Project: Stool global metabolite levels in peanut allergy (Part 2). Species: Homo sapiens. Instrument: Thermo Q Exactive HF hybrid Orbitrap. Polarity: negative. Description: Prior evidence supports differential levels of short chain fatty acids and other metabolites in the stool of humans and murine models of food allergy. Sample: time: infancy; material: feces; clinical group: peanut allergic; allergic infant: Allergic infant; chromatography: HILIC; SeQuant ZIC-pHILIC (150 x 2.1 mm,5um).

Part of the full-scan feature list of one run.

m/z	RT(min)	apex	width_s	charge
669.3132	2.70	6.6e4	18	1
279.7349	2.70	6.6e4	11	-
343.1578	2.70	6.3e4	18	-
481.2997	2.74	3.3e5	16	1
591.3903	2.74	8.6e4	15	1
294.5281	2.74	5.9e4	15	2
409.1328	2.77	2.2e5	12	1
300.1401	2.77	2.1e5	16	-
287.1143	2.77	2.0e5	17	-
310.1351	2.77	1.3e5	22	2
288.6238	2.77	1.2e5	17	-
302.6253	2.77	1.0e5	15	-
307.2644	2.77	9.0e4	16	-
359.1529	2.77	7.3e4	14	-
302.1376	2.77	5.8e4	14	2
483.2423	2.79	1.6e5	19	1
557.3154	2.79	1.6e5	20	1
309.2801	2.79	1.4e5	15	-
527.3050	2.79	1.2e5	18	1
294.7107	2.79	7.4e4	14	2
498.2984	2.79	7.0e4	16	-
281.1319	2.79	6.5e4	34	-
429.3735	2.79	6.3e4	16	-
307.1299	2.82	2.8e5	18	2
293.6120	2.82	2.4e5	17	2
352.1633	2.82	2.2e5	22	2
541.3208	2.82	1.6e5	17	-
286.6042	2.82	1.1e5	18	-
289.1297	2.82	1.0e5	25	2
303.1094	2.82	1.0e5	28	-
300.6192	2.82	1.0e5	15	2
315.6285	2.82	8.9e4	21	-
300.1222	2.82	8.8e4	18	-
374.1712	2.82	7.2e4	13	-
539.3058	2.82	6.3e4	21	-
281.3327	2.82	6.2e4	9	-
240.1094	2.82	6.0e4	11	-
248.1254	2.84	3.7e5	18	-
294.1043	2.84	3.5e5	16	-
276.6359	2.84	1.4e5	18	2
280.6044	2.84	8.6e4	14	-
308.6169	2.84	7.5e4	18	-
279.5964	2.84	6.7e4	12	-
269.2491	2.84	6.4e4	18	-
369.3011	2.84	6.1e4	17	-
266.1089	2.84	6.0e4	10	-
101.0599	2.84	6.0e4	14	-
497.2946	2.86	2.2e5	18	-
305.2488	2.86	2.1e5	16	1
280.6124	2.86	1.4e5	14	-
317.1427	2.86	1.4e5	21	2
300.6376	2.86	1.4e5	16	-
302.1013	2.86	1.4e5	19	2
308.1197	2.86	1.3e5	18	-
301.1301	2.86	1.2e5	17	-
395.1898	2.86	1.2e5	14	-
309.1454	2.86	1.2e5	21	2
261.1335	2.86	8.2e4	18	-
294.1221	2.86	6.8e4	15	-
495.2787	2.86	6.8e4	12	-
283.6624	2.86	5.9e4	9	-
315.1273	2.89	4.2e5	16	-
397.2055	2.89	3.5e5	14	1
555.3000	2.89	2.0e5	20	1
303.2333	2.89	1.9e5	18	1
293.6301	2.89	1.4e5	12	2
278.6064	2.89	1.3e5	14	-
286.6221	2.89	1.2e5	12	-
309.1274	2.89	1.0e5	18	-
499.3105	2.89	1.0e5	18	-
277.2175	2.89	9.4e4	20	-
575.3259	2.89	8.1e4	16	-
559.3316	2.89	7.6e4	20	-
590.2467	2.89	7.4e4	15	-
257.1125	2.89	7.2e4	9	-
505.3178	2.89	7.1e4	21	-
295.1371	2.89	6.8e4	11	-
315.2901	2.89	6.8e4	9	-
323.1250	2.89	6.8e4	23	-
319.6905	2.89	6.4e4	21	-
268.1407	2.89	6.4e4	23	-
317.1331	2.89	6.0e4	19	-
292.6228	2.89	5.9e4	14	-
242.1203	2.89	5.7e4	10	-
497.2575	2.89	5.6e4	14	-
253.2175	2.91	4.1e5	14	1
309.6248	2.91	3.6e5	14	2
309.2073	2.91	3.2e5	16	1
295.1121	2.91	2.2e5	16	-
284.6336	2.91	1.7e5	14	-
521.3119	2.91	1.6e5	16	1
270.1384	2.91	1.4e5	17	2
295.6095	2.91	1.3e5	9	2
314.1193	2.91	1.2e5	18	2
511.2736	2.91	1.2e5	21	-
275.6504	2.91	1.1e5	8	-
367.1586	2.91	1.1e5	16	-
437.0912	2.91	1.1e5	14	-
350.0704	2.91	1.0e5	14	-
324.1324	2.91	9.7e4	35	2
248.6271	2.91	9.5e4	16	-
301.1390	2.91	9.3e4	20	-
369.1737	2.91	9.1e4	13	-
303.1270	2.91	9.0e4	17	-
335.2229	2.91	9.0e4	18	-
301.6092	2.91	8.8e4	16	-
310.6323	2.91	8.5e4	14	-
325.1401	2.91	8.3e4	21	-
569.3157	2.91	8.2e4	20	-
374.2449	2.91	8.2e4	12	-
423.1486	2.91	8.2e4	13	-
283.1377	2.91	8.1e4	16	-
499.2376	2.91	7.8e4	14	-
323.2231	2.91	7.7e4	13	-
515.2322	2.91	7.5e4	14	-
535.3097	2.91	7.3e4	16	-
555.3362	2.91	7.1e4	16	-
527.2690	2.91	6.9e4	19	-
525.2529	2.91	6.2e4	9	-
302.1191	2.91	6.2e4	16	-
250.1048	2.91	6.2e4	8	-
242.1152	2.91	6.1e4	16	-
111.0192	2.91	5.8e4	26	-
281.3351	2.91	5.8e4	14	-
266.5882	2.94	4.2e5	13	2
296.1193	2.94	4.2e5	18	2
256.1227	2.94	3.5e5	16	2
240.1279	2.94	2.8e5	17	2
227.2015	2.94	2.8e5	14	1
293.1761	2.94	2.7e5	13	-
247.1356	2.94	2.1e5	17	2
291.1244	2.94	2.0e5	20	2
507.3328	2.94	1.9e5	16	1
426.1957	2.94	1.9e5	13	-
257.1307	2.94	1.5e5	17	-
293.2125	2.94	1.4e5	16	-
478.3254	2.94	1.4e5	18	-
573.3106	2.94	1.2e5	18	-
336.1597	2.94	1.1e5	17	-
305.6752	2.94	1.0e5	17	-
411.1852	2.94	9.7e4	13	-
268.6385	2.94	9.6e4	14	-
261.6308	2.94	9.0e4	15	-
337.2386	2.94	8.9e4	20	-
491.3381	2.94	8.3e4	19	-
114.9354	2.94	8.2e4	23	-
381.1013	2.94	7.6e4	13	-
306.6830	2.94	7.5e4	23	-
248.1071	2.94	7.3e4	17	-
571.3314	2.94	7.3e4	23	-
319.2278	2.94	6.9e4	8	-
412.1799	2.94	6.9e4	14	-
115.0755	2.94	6.9e4	11	-
361.2387	2.94	6.8e4	11	-
304.6673	2.94	6.7e4	11	-
298.2751	2.94	6.5e4	14	-
433.2956	2.94	6.1e4	20	-
235.1702	2.94	5.9e4	39	-
513.2530	2.94	5.8e4	16	-
413.2004	2.97	4.3e5	15	1
277.6259	2.97	4.2e5	17	2
410.0487	2.97	3.4e5	12	1
226.1734	2.97	2.7e5	17	2
299.2019	2.97	2.7e5	15	-
239.1200	2.97	2.0e5	17	2
333.2073	2.97	1.9e5	13	-
442.1900	2.97	1.8e5	14	-
255.6208	2.97	1.3e5	17	-
297.1272	2.97	1.3e5	19	-
349.1662	2.97	1.2e5	13	-
543.2987	2.97	1.2e5	23	1
267.1331	2.97	1.1e5	17	-
285.2438	2.97	1.1e5	18	-
385.1665	2.97	9.5e4	15	-
116.0710	2.97	8.9e4	37	-
269.2124	2.97	8.8e4	17	-
281.1137	2.97	8.7e4	16	-
314.6805	2.97	8.3e4	23	-
248.6047	2.97	8.2e4	15	-
351.2177	2.97	8.2e4	18	-
267.1964	2.97	8.0e4	13	-
353.2332	2.97	7.7e4	30	-
276.1386	2.97	7.3e4	22	-
225.1861	2.97	6.9e4	9	-
347.2224	2.97	6.4e4	10	-
399.2211	2.97	6.1e4	14	-
510.2523	2.97	6.0e4	19	-
226.0493	3.00	2.5e5	9	-
236.1339	3.00	2.4e5	17	2
239.0754	3.00	2.1e5	17	2
529.2843	3.00	1.7e5	21	1
232.1120	3.00	1.3e5	18	-
292.6674	3.00	1.2e5	13	-
415.2159	3.00	1.1e5	14	-
256.1409	3.00	1.1e5	26	-
266.1435	3.00	1.1e5	13	-
93.0335	3.00	1.1e5	14	-
276.1566	3.00	9.6e4	23	-
571.2942	3.00	9.4e4	21	-
473.2758	3.00	8.2e4	22	-
